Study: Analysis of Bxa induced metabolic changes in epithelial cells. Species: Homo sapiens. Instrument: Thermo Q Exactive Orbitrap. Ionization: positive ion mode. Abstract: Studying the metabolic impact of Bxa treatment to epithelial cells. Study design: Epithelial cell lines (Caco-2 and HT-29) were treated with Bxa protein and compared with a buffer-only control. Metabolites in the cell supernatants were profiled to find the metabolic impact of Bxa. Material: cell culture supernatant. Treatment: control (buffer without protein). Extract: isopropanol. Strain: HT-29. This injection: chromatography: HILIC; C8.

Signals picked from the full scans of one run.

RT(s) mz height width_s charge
474 746.061 2.1e4 4 -
474 798.074 1.9e4 5 -
475 662.099 1.1e5 4 1
475 508.027 7.0e4 5 1
475 483.082 5.7e4 4 1
475 594.112 5.5e4 4 -
475 678.073 4.4e4 4 1
475 520.281 2.3e4 4 1
475 517.310 2.3e4 4 -
475 610.086 2.2e4 4 -
475 263.021 1.9e4 4 -
475 482.325 9.9e4 3 1
475 373.062 2.0e4 4 -
475 424.066 1.8e5 5 -
475 551.070 1.0e5 4 1
475 578.138 9.4e4 4 -
475 619.057 7.7e4 5 -
475 357.088 6.2e4 4 1
475 705.141 4.5e4 4 1
475 565.106 3.6e4 6 -
475 330.014 3.3e4 6 -
475 773.129 3.2e4 4 1
475 692.110 2.6e4 6 -
475 647.129 2.6e4 4 1
475 379.070 2.4e4 3 -
475 608.149 2.1e4 5 -
475 654.113 2.1e4 4 -
475 522.064 2.0e4 7 -
476 386.089 4.4e4 7 -
476 84.911 4.0e4 5 -
476 331.008 3.0e4 6 -
476 467.108 1.4e5 4 1
476 492.054 1.1e5 5 -
476 671.071 4.3e4 5 1
476 646.125 1.5e5 4 -
476 535.096 1.5e5 4 1
476 689.167 7.3e4 4 -
476 202.006 6.9e4 6 -
476 757.155 4.5e4 4 1
476 676.136 3.9e4 5 1
